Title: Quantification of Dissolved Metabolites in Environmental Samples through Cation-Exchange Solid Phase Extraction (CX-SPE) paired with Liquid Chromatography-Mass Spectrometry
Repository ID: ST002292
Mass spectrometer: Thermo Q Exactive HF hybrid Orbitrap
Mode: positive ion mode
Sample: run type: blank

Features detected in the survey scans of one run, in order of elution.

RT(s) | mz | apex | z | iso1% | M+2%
64 | 167.118 | 2.0e4 | - | - | -
64 | 299.161 | 2.0e4 | - | - | -
64 | 124.112 | 1.9e4 | - | - | -
64 | 217.090 | 1.9e4 | - | - | -
64 | 371.327 | 1.8e4 | - | - | -
65 | 126.078 | 3.4e4 | - | - | -
65 | 371.229 | 2.6e4 | - | - | -
65 | 209.013 | 2.4e4 | - | - | -
65 | 226.108 | 2.3e4 | - | - | -
65 | 227.366 | 2.1e4 | - | - | -
65 | 335.160 | 1.6e4 | - | - | -
66 | 105.034 | 2.1e4 | - | - | -
67 | 189.114 | 3.8e4 | - | - | -
67 | 366.211 | 2.4e4 | - | - | -
67 | 663.454 | 2.2e4 | - | - | -
68 | 108.056 | 1.9e4 | - | - | -
68 | 111.081 | 1.5e4 | - | - | -
69 | 105.045 | 1.1e5 | - | - | -
69 | 446.169 | 9.3e4 | - | - | -
69 | 116.071 | 3.0e4 | - | - | -
69 | 67.030 | 2.5e4 | - | - | -
69 | 340.123 | 2.2e4 | - | - | -
69 | 143.118 | 2.1e4 | - | - | -
69 | 121.076 | 2.0e4 | - | - | -
69 | 177.114 | 1.9e4 | - | - | -
69 | 406.057 | 1.9e4 | - | - | -
69 | 678.997 | 1.9e4 | - | - | -
69 | 273.147 | 1.8e4 | - | - | -
69 | 182.118 | 1.7e4 | - | - | -
69 | 233.112 | 1.6e4 | - | - | -
70 | 505.222 | 3.9e4 | - | - | -
70 | 215.103 | 2.1e4 | - | - | -
70 | 154.087 | 2.0e4 | - | - | -
70 | 132.056 | 2.0e4 | - | - | -
70 | 304.176 | 1.9e4 | - | - | -
70 | 344.229 | 1.8e4 | - | - | -
70 | 406.204 | 1.8e4 | - | - | -
71 | 413.988 | 7.8e4 | - | - | -
71 | 275.278 | 3.6e4 | - | - | -
71 | 185.129 | 2.0e4 | - | - | -
71 | 101.060 | 1.9e4 | - | - | -
71 | 194.129 | 1.9e4 | - | - | -
72 | 105.045 | 1.1e5 | - | - | -
72 | 299.161 | 2.4e4 | - | - | -
72 | 258.243 | 1.5e4 | - | - | -
74 | 107.071 | 2.7e4 | - | - | -
74 | 198.113 | 1.9e4 | - | - | -
74 | 328.203 | 1.8e4 | - | - | -
74 | 439.212 | 1.6e4 | - | - | -
74 | 425.179 | 4.4e4 | - | - | -
74 | 134.072 | 3.2e4 | - | - | -
74 | 190.108 | 3.0e4 | - | - | -
74 | 319.055 | 2.7e4 | - | - | -
74 | 78.956 | 2.4e4 | - | - | -
74 | 302.223 | 2.4e4 | - | - | -
74 | 294.134 | 2.2e4 | - | - | -
74 | 156.139 | 1.8e4 | - | - | -
74 | 115.095 | 1.6e4 | - | - | -
74 | 152.071 | 1.6e4 | - | - | -
75 | 447.161 | 4.7e4 | - | - | -
75 | 140.986 | 4.0e4 | - | - | -
75 | 294.033 | 3.5e4 | - | - | -
75 | 251.223 | 2.7e4 | - | - | -
75 | 403.234 | 2.6e4 | - | - | -
75 | 161.096 | 2.3e4 | - | - | -
75 | 318.301 | 2.2e4 | - | - | -
75 | 227.357 | 1.8e4 | - | - | -
75 | 141.066 | 1.8e4 | - | - | -
75 | 286.202 | 1.5e4 | - | - | -
76 | 431.014 | 6.9e4 | - | - | -
76 | 505.121 | 3.0e4 | - | - | -
76 | 179.036 | 2.4e4 | - | - | -
76 | 247.166 | 2.4e4 | - | - | -
76 | 158.082 | 2.3e4 | - | - | -
76 | 245.114 | 2.1e4 | - | - | -
76 | 163.123 | 1.9e4 | - | - | -
76 | 167.107 | 1.9e4 | - | - | -
76 | 243.135 | 1.8e4 | - | - | -
76 | 173.071 | 1.8e4 | - | - | -
76 | 371.230 | 1.7e4 | - | - | -
76 | 308.197 | 1.7e4 | - | - | -
76 | 381.110 | 1.7e4 | - | - | -
77 | 397.974 | 5.8e4 | - | - | -
77 | 60.067 | 4.6e4 | - | - | -
77 | 244.264 | 2.7e4 | - | - | -
77 | 151.033 | 2.5e4 | - | - | -
77 | 136.971 | 2.4e4 | - | - | -
77 | 410.184 | 2.4e4 | - | - | -
77 | 224.100 | 2.1e4 | - | - | -
77 | 166.087 | 2.1e4 | - | - | -
77 | 416.374 | 1.9e4 | - | - | -
77 | 256.264 | 1.6e4 | - | - | -
78 | 182.191 | 2.4e4 | - | - | -
78 | 145.986 | 1.9e4 | - | - | -
78 | 210.185 | 1.6e4 | - | - | -
79 | 141.114 | 1.7e4 | - | - | -
79 | 89.060 | 1.6e4 | - | - | -
79 | 352.321 | 1.5e4 | - | - | -
79 | 152.107 | 1.5e4 | - | - | -
80 | 453.149 | 3.7e4 | - | - | -
